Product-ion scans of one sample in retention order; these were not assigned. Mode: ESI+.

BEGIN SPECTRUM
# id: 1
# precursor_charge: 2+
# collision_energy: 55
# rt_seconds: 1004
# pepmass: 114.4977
72.9379: 100; 90.9484: 40; 56.9657: 22
69.0706: 13; 72.0816: 12; 79.0549: 11
208.5931: 9; 65.7309: 7; 55.0551: 7
68.6136: 6; 73.0767: 6; 173.9902: 6
88.3671: 6; 224.4480: 6; 77.5419: 6
205.9323: 6; 96.0814: 6; 65.8398: 5
55.5148: 5; 178.4470: 5; 131.9750: 5
109.1977: 5; 101.3332: 5; 99.3774: 5
71.3790: 5; 50.4245: 5; 77.5337: 5
END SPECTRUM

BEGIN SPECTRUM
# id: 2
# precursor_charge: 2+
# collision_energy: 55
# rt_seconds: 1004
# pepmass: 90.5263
115.9643: 100; 56.9656: 84; 77.8144: 80
88.5655: 78; 71.5431: 76; 95.6757: 75
66.8838: 74; 140.2910: 73; 117.5769: 73
84.9516: 72; 84.6070: 71; 80.0706: 69
115.8441: 69; 174.0225: 68; 97.2654: 68
56.8006: 68; 80.4834: 67; 74.6249: 67
80.2438: 64; 65.2997: 64; 107.0705: 62
52.7542: 61
END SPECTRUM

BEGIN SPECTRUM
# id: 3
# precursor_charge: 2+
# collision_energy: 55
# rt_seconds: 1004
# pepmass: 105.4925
64.9280: 100; 90.5314: 92; 84.9604: 51
99.5367: 47; 91.4820: 30; 56.9656: 23
82.4768: 22; 102.0395: 21; 81.5263: 18
100.4872: 15; 123.9647: 14; 102.9708: 13
102.9897: 12; 95.0497: 12; 62.9298: 10
79.0549: 9; 63.9295: 8; 88.0763: 7
111.0443: 6; 207.1224: 6; 120.9815: 6
102.9122: 6; 78.3191: 5; 65.7257: 5
80.7505: 5; 65.5848: 5; 141.6159: 4
71.1158: 4
END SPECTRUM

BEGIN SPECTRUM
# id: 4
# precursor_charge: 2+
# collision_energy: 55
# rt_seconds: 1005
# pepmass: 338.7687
56.9656: 100; 57.0707: 65; 69.0706: 55
83.0862: 48; 55.0551: 37; 81.0706: 36
97.1017: 32; 95.0861: 31; 71.0863: 25
179.0862: 23; 84.9603: 22; 67.0550: 20
109.1018: 16; 93.0705: 15; 304.8804: 14
116.9863: 13; 135.1171: 13; 121.1016: 12
178.0779: 11; 134.0127: 11; 252.2690: 11
193.6328: 11; 116.0023: 10; 134.9967: 10
98.9760: 10; 85.1018: 10; 107.0860: 10
202.1076: 9
END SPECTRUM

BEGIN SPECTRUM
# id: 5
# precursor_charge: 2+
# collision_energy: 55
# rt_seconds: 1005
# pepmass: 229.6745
84.9603: 100; 56.9656: 54; 197.6536: 38
206.6585: 32; 190.9543: 27; 116.9864: 24
179.0859: 22; 102.9708: 20; 196.6455: 18
98.9758: 17; 192.9112: 17; 188.6484: 17
176.9386: 16; 216.6720: 16; 218.1669: 15
134.9967: 15; 178.9343: 14; 132.9288: 14
209.1615: 14; 207.6669: 13; 150.9394: 12
209.9247: 12; 208.9649: 12; 191.9142: 11
55.0551: 11; 172.9437: 11; 69.0707: 11
130.9332: 10
END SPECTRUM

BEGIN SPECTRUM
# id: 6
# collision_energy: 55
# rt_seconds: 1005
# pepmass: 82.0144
56.9656: 100; 71.0299: 5; 79.0186: 4
56.0504: 2; 70.0134: 1; 65.9125: 1
79.9097: 1; 65.9147: 1
END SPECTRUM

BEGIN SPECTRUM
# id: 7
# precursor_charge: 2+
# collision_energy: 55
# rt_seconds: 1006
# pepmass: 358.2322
56.9656: 100; 179.0859: 89; 178.0780: 59
84.9604: 46; 197.0123: 41; 203.9694: 35
57.0708: 31; 176.9385: 28; 158.9281: 28
81.0706: 25; 304.8686: 22; 116.9863: 20
180.0887: 15; 205.1113: 15; 165.0702: 15
95.0861: 13; 67.0550: 13; 215.0231: 13
202.1075: 12; 275.1535: 11; 194.9494: 11
149.0126: 10; 199.9547: 10; 204.9335: 10
123.1170: 10; 84.0815: 9; 98.9761: 9
71.0864: 9
END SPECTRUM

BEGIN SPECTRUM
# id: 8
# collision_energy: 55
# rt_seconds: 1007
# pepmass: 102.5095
97.0080: 100; 56.9656: 55; 78.9976: 52
60.9874: 37; 74.0971: 23; 91.9180: 18
END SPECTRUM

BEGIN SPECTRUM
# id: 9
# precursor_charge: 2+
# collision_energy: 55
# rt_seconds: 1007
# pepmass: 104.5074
62.9299: 100; 90.5314: 29; 99.5366: 15
121.9665: 14; 63.9294: 9; 91.4819: 9
97.0081: 8; 205.9196: 6; 56.9655: 5
102.0391: 5; 81.5261: 5; 84.9603: 4
111.0444: 4; 100.4870: 3; 82.4767: 3
71.3885: 2; 84.9575: 2; 78.9976: 2
99.0034: 2; 64.4767: 2; 165.5639: 2
177.5286: 2; 144.9818: 2; 138.3275: 2
51.3684: 2; 101.9532: 2; 65.9525: 2
86.1866: 2
END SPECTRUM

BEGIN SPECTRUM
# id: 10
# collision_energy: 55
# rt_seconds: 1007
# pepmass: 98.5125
56.9656: 100; 56.9430: 2; 57.9356: 1
END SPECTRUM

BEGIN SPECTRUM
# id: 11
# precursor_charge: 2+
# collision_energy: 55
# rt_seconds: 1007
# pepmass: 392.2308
305.0463: 100; 147.1170: 69; 57.0707: 45
287.0356: 40; 149.0235: 32; 84.9604: 13
248.9837: 11; 311.0727: 10; 475.1919: 9
179.0860: 9; 102.9261: 9; 148.1203: 9
567.2769: 9; 306.0498: 9; 328.0632: 9
132.9032: 8; 361.1092: 8; 91.0549: 8
56.9656: 7; 205.6691: 7; 145.0498: 6
310.0517: 6; 119.0859: 6; 230.9732: 6
105.0704: 6; 202.1075: 5; 323.0572: 5
241.0538: 5
END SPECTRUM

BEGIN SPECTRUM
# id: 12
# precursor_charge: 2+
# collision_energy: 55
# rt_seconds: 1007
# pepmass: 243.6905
84.9604: 100; 211.6692: 35; 220.6746: 31
56.9656: 24; 102.9708: 23; 202.6638: 23
223.1773: 15; 88.9533: 14; 232.1824: 13
120.9812: 10; 221.1762: 9; 212.1708: 7
223.6788: 6; 203.1664: 6; 171.6199: 6
57.0708: 6; 69.0707: 6; 143.9972: 6
125.9867: 6; 229.6801: 5; 179.0857: 5
55.0551: 5; 243.6905: 5; 202.0390: 4
324.2217: 4; 122.5650: 4; 192.9777: 3
232.6840: 3
END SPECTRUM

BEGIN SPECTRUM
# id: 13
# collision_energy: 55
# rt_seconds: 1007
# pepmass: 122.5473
80.9321: 100; 100.0248: 41; 118.0351: 18
98.9423: 17; 77.0780: 6; 112.1494: 6
71.0606: 6; 63.0932: 6; 63.0683: 5
62.9866: 5; 97.8771: 5; 116.9528: 5
62.9752: 5; 77.0248: 5
END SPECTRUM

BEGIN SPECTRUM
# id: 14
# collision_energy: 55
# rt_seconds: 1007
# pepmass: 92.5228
91.0018: 100; 52.0190: 30; 80.9320: 24
89.0028: 16; 64.9554: 11; 60.9464: 11
82.9289: 11
END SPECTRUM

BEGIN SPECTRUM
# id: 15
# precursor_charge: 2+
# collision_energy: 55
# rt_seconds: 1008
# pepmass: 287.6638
179.0860: 100; 178.0779: 66; 340.2527: 38
56.9657: 23; 180.0894: 16; 84.9604: 15
132.9028: 14; 341.2562: 8; 358.2640: 7
202.1078: 5; 88.9532: 5; 81.0708: 4
342.2601: 4; 84.0814: 4; 123.1172: 4
381.2790: 4; 304.8737: 3; 208.3225: 3
145.0498: 3; 102.0919: 3; 102.9710: 3
322.2430: 3; 74.3735: 2; 177.0703: 2
189.0545: 2; 95.2379: 2; 80.6005: 2
71.5294: 2
END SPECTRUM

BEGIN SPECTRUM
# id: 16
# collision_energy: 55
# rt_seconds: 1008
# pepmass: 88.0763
88.0763: 100; 70.0659: 2; 60.9585: 2
60.9265: 1
END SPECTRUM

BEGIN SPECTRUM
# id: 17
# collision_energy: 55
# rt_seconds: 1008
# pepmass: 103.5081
62.9299: 100; 97.0080: 29; 62.9316: 15
56.9656: 12; 57.0485: 11; 88.9617: 10
91.8859: 10; 56.9214: 9
END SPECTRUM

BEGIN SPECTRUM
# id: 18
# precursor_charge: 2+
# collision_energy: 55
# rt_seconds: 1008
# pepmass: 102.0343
97.0081: 100; 78.9978: 58; 60.9874: 21
120.0239: 20; 66.0380: 14; 123.4907: 12
68.7072: 12; 178.0830: 11; 51.7775: 11
50.7895: 11; 68.7330: 11; 64.8072: 10
66.7692: 10; 113.7644: 10; 51.1149: 10
129.4267: 10; 54.0538: 10; 66.0407: 10
133.0832: 10; 58.9445: 10; 50.8225: 9
END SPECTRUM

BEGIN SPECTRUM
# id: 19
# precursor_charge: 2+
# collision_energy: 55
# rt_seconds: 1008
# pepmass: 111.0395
96.5312: 100; 105.0038: 83; 68.9528: 68
86.9933: 62; 100.0249: 48; 105.5364: 45
88.9910: 45; 68.9830: 42; 208.8238: 41
106.0045: 40; 65.9979: 36; 87.9942: 34
101.0254: 33; 65.9921: 30; 56.6736: 30
71.6001: 30; 71.4374: 30; 74.5196: 29
179.2666: 29; 68.6392: 29; 71.4634: 29
57.6375: 28; 153.8760: 28; 81.6210: 28
211.6151: 28; 65.9700: 28; 84.9345: 28
58.8634: 27
END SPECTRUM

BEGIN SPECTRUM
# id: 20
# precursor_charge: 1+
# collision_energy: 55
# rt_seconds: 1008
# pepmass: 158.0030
97.0081: 100; 125.0028: 48; 106.9924: 30
78.9977: 29; 120.0239: 11; 130.0082: 6
148.0186: 5; 74.9382: 4; 115.9644: 4
60.9873: 2; 102.0137: 2; 76.9337: 2
92.9487: 2; 117.9599: 2; 56.9656: 1
84.9604: 1
END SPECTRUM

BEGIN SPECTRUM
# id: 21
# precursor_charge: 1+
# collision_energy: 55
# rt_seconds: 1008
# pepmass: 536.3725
179.0859: 100; 178.0780: 57; 84.9605: 9
176.9387: 9; 180.0894: 7; 284.2957: 5
55.0552: 5; 241.0536: 5; 273.0445: 5
56.9656: 4; 91.0579: 4; 376.0300: 4
81.0705: 4; 354.1116: 4; 211.9745: 4
95.0862: 4; 204.9342: 4; 158.9282: 4
466.8786: 4; 58.9719: 3; 136.8186: 3
61.0828: 3
END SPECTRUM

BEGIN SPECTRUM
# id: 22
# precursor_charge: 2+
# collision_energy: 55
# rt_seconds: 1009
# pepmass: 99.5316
58.0296: 100; 69.0342: 56; 57.9357: 38
152.3412: 30; 82.0656: 29; 79.1707: 28
197.4304: 27; 77.6605: 27; 175.9273: 27
71.3672: 26; 165.8150: 25; 74.6188: 25
60.9922: 24; 111.5249: 24; 56.8194: 24
194.5864: 24; 72.4944: 23; 60.9421: 23
51.2283: 20
END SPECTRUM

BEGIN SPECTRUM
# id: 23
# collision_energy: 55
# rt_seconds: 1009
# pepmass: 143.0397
84.9604: 100; 138.0343: 31; 97.0082: 16
120.0239: 15; 102.9708: 13; 116.0024: 8
56.9657: 8; 97.9917: 6; 78.9980: 6
116.9724: 5; 125.9867: 3; 60.9873: 3
60.9109: 3; 71.9527: 3; 93.1189: 3
60.9822: 3; 53.9623: 2; 54.0670: 2
65.9773: 2
END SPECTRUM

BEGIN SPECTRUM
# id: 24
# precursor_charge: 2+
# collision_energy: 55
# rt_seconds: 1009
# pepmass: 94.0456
148.9689: 100; 130.9584: 94; 91.0018: 69
121.9582: 51; 132.9552: 32; 71.0299: 23
150.9658: 23; 171.9850: 19; 92.0002: 13
80.9320: 11; 81.9966: 11; 123.9551: 11
139.9687: 8; 82.4770: 8; 133.9566: 8
63.4404: 8; 103.9477: 7; 74.4411: 7
71.4449: 7; 77.6304: 7; 89.3726: 7
61.1395: 7; 90.1628: 7; 100.0066: 6
66.0165: 6; 104.9083: 6; 117.9120: 6
71.2318: 6
END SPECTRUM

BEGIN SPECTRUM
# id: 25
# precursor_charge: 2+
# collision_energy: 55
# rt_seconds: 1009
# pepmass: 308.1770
179.0858: 100; 178.0779: 47; 340.2526: 46
56.9656: 12; 180.0891: 11; 358.2632: 8
341.2561: 7; 178.8665: 6; 381.2789: 3
342.2594: 3; 322.2420: 3; 84.9603: 3
84.0815: 2; 145.0499: 2; 81.0706: 2
128.9736: 2; 123.1169: 1; 206.9316: 1
202.1084: 1; 340.2767: 1
END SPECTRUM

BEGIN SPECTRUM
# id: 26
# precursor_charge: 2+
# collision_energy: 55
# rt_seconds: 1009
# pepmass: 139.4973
116.9723: 100; 57.9356: 32; 203.8196: 14
116.9862: 13; 98.9760: 13; 98.9618: 11
56.9656: 9; 134.9964: 6; 148.9618: 5
154.9075: 4; 65.8420: 4; 71.3678: 4
174.9848: 3; 71.3772: 3; 62.3867: 3
88.4508: 3; 50.9528: 3; 101.8803: 3
74.8117: 3; 107.4718: 3; 78.0517: 3
50.0998: 3; 166.6813: 3; 81.0227: 3
69.0845: 3; 111.0728: 2; 68.8353: 2
73.2407: 2
END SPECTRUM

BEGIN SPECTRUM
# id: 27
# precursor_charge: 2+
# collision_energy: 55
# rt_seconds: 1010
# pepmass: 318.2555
56.9657: 100; 81.0705: 66; 179.0861: 58
57.0707: 42; 95.0861: 39; 178.0781: 35
84.9605: 35; 145.0498: 34; 67.0551: 31
69.0707: 28; 123.1173: 25; 84.0815: 24
324.2212: 18; 71.0864: 17; 283.1953: 16
196.9444: 16; 202.1078: 15; 270.9012: 14
184.6271: 14; 55.0551: 13; 99.0448: 13
176.1250: 12; 116.0024: 12; 180.0894: 12
342.5188: 11; 83.0862: 11; 208.9559: 11
109.1018: 11
END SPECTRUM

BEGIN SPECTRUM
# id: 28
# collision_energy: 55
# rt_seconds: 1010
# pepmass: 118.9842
58.0660: 100; 59.0738: 92; 91.0549: 22
68.9529: 11; 97.0080: 10; 76.9337: 10
110.1010: 5; 77.9266: 5; 103.0810: 4
END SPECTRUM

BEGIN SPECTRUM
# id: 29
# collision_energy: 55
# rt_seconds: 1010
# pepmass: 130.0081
97.0081: 100; 78.9977: 28; 120.0239: 24
88.9532: 12; 80.9320: 11; 60.9873: 9
88.1127: 7; 121.9582: 6; 68.9528: 3
98.9422: 3; 120.0328: 3; 102.0135: 3
106.9636: 3; 102.9119: 3; 63.9294: 2
107.9426: 2; 60.9584: 2; 119.0363: 1
106.9922: 1; 112.8507: 1; 130.0077: 1
END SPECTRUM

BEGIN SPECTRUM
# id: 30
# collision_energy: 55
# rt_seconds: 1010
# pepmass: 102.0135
97.0082: 100; 78.9977: 34; 60.9873: 17
102.0133: 4; 65.9272: 3; 65.9920: 3
END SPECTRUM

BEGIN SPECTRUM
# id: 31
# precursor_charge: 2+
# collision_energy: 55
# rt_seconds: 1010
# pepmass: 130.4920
97.0081: 100; 78.9977: 29; 120.0239: 29
80.9321: 14; 88.1127: 11; 88.9532: 11
121.9582: 9; 60.9872: 7; 68.9529: 6
138.0344: 5; 102.0136: 5; 148.9689: 3
107.9427: 3; 102.9119: 3; 63.9295: 2
107.4764: 2; 99.0124: 2; 148.0187: 2
106.9636: 2; 98.9424: 2; 143.0397: 2
125.0025: 1; 68.6201: 1; 77.5168: 1
162.6645: 1; 208.6438: 1; 173.7179: 1
51.2941: 1
END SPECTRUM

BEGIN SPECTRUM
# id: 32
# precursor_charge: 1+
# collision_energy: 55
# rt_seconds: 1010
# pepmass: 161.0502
138.0343: 100; 161.0504: 13; 120.0239: 10
97.0082: 7; 136.0551: 6; 84.9604: 6
78.9977: 4; 118.0449: 3; 60.9874: 1
105.0703: 1; 56.9657: 1; 126.0152: 1
END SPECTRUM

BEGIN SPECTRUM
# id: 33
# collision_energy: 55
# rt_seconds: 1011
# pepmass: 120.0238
97.0081: 100; 103.0547: 93; 91.0548: 86
120.0240: 75; 78.9978: 37; 60.0676: 35
84.1137: 29; 80.9088: 29; 87.0497: 28
END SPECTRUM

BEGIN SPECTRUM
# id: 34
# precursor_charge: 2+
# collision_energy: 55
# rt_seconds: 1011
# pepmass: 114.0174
72.9379: 100; 90.9482: 31; 131.9747: 4
97.0085: 4; 63.2843: 3; 108.9587: 3
56.9657: 3; 79.0551: 3; 211.9634: 3
58.6386: 3; 80.6434: 3; 58.5691: 2
65.8014: 2; 58.6334: 2; 58.6885: 2
96.0815: 2; 65.6935: 2; 74.0735: 2
71.1711: 2; 74.5274: 2; 196.4685: 2
155.5100: 2; 56.5395: 2; 218.2407: 2
73.7406: 2; 147.5936: 2; 54.5897: 2
END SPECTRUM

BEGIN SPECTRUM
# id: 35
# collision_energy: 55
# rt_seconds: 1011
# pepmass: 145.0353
121.9665: 100; 84.9603: 93; 62.9299: 90
122.0195: 31; 103.9561: 13; 140.0300: 12
102.9707: 10; 97.0083: 10; 78.9979: 9
56.9657: 7; 125.9865: 5; 116.0026: 4
85.9639: 3; 120.9810: 3; 134.0126: 3
60.9872: 2; 71.9526: 2; 104.0095: 2
63.9294: 2; 86.9861: 2; 97.0113: 2
97.1212: 2
END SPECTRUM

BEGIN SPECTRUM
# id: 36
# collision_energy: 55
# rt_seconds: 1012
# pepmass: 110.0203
68.9528: 100; 105.0038: 28; 100.0249: 14
86.9933: 13; 67.9525: 6; 68.9829: 4
82.0145: 3; 67.9356: 2; 106.9767: 2
106.0045: 1
END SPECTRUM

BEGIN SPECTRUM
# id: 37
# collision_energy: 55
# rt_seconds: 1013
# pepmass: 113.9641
72.9379: 100; 90.9483: 41; 113.9642: 16
97.0081: 5; 69.0705: 3; 56.9656: 3
108.9587: 2; 77.9861: 2; 62.9859: 2
END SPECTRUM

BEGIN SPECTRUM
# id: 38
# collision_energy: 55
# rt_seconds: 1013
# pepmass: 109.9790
68.9528: 100; 105.0037: 17; 86.9933: 11
100.0248: 10; 67.9525: 5; 68.9829: 4
67.9356: 2; 82.0145: 2; 87.9941: 1
106.9766: 1
END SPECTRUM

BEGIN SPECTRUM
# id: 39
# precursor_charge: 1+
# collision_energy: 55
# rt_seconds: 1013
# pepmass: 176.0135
125.9539: 100; 84.9277: 87; 152.9647: 77
138.0343: 74; 134.9541: 45; 148.0186: 40
97.0081: 37; 166.0293: 37; 125.0029: 28
102.9381: 21; 106.9923: 20; 78.9977: 14
143.9642: 13; 67.9250: 12; 83.9299: 11
111.9385: 11; 151.9670: 11; 124.9562: 10
120.0239: 9; 156.9870: 8; 170.9754: 7
148.0550: 7; 171.0265: 7; 166.9803: 6
164.9828: 6; 107.9434: 6; 82.9290: 4
123.9550: 4
END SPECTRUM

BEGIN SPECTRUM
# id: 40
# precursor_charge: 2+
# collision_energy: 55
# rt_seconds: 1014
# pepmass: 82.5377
56.9656: 100; 71.0298: 26; 67.5106: 23
76.5159: 12; 100.0249: 10; 80.0350: 8
58.5055: 6; 130.9584: 5; 60.9585: 4
121.9582: 4; 80.9320: 4; 79.0186: 4
148.9692: 3; 56.0503: 3; 118.0353: 3
82.5378: 3; 88.0237: 3; 68.4560: 2
88.4652: 2; 71.5303: 2; 125.4830: 2
71.2873: 2; 71.3497: 2; 108.5147: 2
68.5477: 2; 122.3617: 2; 97.7536: 2
95.3565: 2
END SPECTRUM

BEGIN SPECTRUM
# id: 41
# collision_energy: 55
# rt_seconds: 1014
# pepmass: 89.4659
68.9528: 100; 87.0047: 12; 72.9378: 7
56.9656: 7; 67.9525: 7; 60.9585: 6
55.9352: 1; 77.9995: 1; 74.9984: 1
72.0452: 1
END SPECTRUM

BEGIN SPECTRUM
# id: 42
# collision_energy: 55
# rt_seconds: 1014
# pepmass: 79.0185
56.9656: 100; 76.5158: 48; 67.5106: 16
60.0452: 11; 72.9379: 10; 60.9872: 8
61.0355: 6; 79.0220: 5; 60.9623: 5
65.9416: 5; 63.4232: 5; 58.5055: 5
71.4225: 5; 61.1936: 5; 54.3487: 5
66.0007: 4
END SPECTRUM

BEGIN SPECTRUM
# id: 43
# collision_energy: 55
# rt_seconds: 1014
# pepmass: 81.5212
56.9656: 100; 71.0298: 7; 79.0186: 5
79.0550: 2
END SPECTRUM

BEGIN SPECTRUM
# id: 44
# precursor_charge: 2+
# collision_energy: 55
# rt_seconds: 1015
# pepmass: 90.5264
68.9528: 100; 113.9641: 30; 115.9643: 27
56.9656: 21; 85.5211: 13; 71.4669: 12
71.3774: 12; 68.6215: 12; 88.3988: 11
143.7088: 11; 84.6227: 10; 56.6386: 10
58.6972: 10; 57.4462: 10; 88.1834: 10
END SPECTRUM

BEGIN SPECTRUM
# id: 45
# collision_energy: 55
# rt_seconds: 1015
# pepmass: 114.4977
72.9379: 100; 90.9483: 33; 108.9587: 4
97.0081: 4; 79.0549: 2; 96.0812: 2
61.0473: 1; 81.0398: 1; 50.9169: 1
66.0258: 1; 79.0611: 1; 55.9880: 1
END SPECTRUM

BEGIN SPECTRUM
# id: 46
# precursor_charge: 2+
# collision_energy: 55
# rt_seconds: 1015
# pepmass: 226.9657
204.0087: 100; 176.0137: 92; 204.9267: 78
84.9604: 78; 216.9659: 50; 97.0083: 42
203.3422: 37; 304.8704: 36; 210.9216: 30
134.0968: 24; 160.0188: 24; 222.0193: 23
192.9116: 23; 102.9707: 22; 194.0240: 17
198.9559: 16; 56.9656: 15; 120.0242: 14
203.3536: 14; 166.9714: 14; 139.0181: 13
199.0300: 12; 65.8717: 12; 158.0666: 12
69.0707: 11; 81.0705: 11; 148.0191: 11
244.9620: 11
END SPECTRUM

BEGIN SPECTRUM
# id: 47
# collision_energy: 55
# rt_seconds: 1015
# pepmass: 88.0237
67.9525: 100; 66.9525: 79; 70.0659: 78
60.9585: 53
END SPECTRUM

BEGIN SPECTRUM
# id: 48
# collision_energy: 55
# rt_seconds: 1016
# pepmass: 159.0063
97.0081: 100; 125.0027: 45; 106.9924: 31
78.9977: 27; 120.0239: 14; 130.0082: 7
148.0186: 6; 102.0135: 2; 60.9873: 2
126.0061: 1; 111.0237: 1
END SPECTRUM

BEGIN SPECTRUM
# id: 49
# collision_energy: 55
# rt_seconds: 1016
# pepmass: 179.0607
174.9852: 100; 179.0611: 25; 151.9081: 12
156.9746: 11; 152.9814: 8; 150.9070: 6
166.9714: 5; 84.9604: 4; 156.9866: 4
138.0345: 3; 166.8952: 3; 161.9867: 3
177.0704: 2; 138.9840: 2; 143.9764: 2
165.8940: 2; 130.9866: 2; 160.0549: 2
176.9896: 1; 56.9656: 1; 164.0400: 1
END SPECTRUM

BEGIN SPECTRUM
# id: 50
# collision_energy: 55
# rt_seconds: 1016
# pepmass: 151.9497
68.9529: 100; 107.9603: 30; 100.0249: 27
105.0038: 27; 128.0196: 19; 118.9842: 13
86.9934: 13; 127.9895: 11; 118.0353: 7
82.0145: 5; 106.0044: 4; 123.0406: 4
68.9830: 4; 84.9446: 4; 123.0140: 4
109.9791: 4; 146.0303: 3; 101.0254: 3
100.9393: 3; 136.9946: 3; 84.9603: 3
110.0092: 2; 86.9634: 2; 129.0200: 2
97.0081: 2; 108.9614: 2; 120.0238: 2
87.9942: 2
END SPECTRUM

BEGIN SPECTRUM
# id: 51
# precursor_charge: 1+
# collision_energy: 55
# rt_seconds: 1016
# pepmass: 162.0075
138.0343: 100; 120.0240: 9; 80.9320: 5
97.0082: 5; 140.0298: 4; 136.0550: 4
121.9583: 4; 84.9604: 3; 78.9979: 3
139.0376: 3; 118.0447: 2; 152.9654: 2
60.9873: 1; 133.0285: 1
END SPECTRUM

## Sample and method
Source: Bacteroides fragilis
Mass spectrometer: Thermo Q-Exactive HF
Study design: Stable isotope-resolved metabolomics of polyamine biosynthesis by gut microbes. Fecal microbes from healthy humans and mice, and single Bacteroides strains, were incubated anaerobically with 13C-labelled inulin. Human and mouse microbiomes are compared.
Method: Fmoc-derivatization-LC-HRMS
Material: microbial cells
Treatment: 13C-labelled inulin tracer
Strain: ATCC 25285
Time: 24 h
Project: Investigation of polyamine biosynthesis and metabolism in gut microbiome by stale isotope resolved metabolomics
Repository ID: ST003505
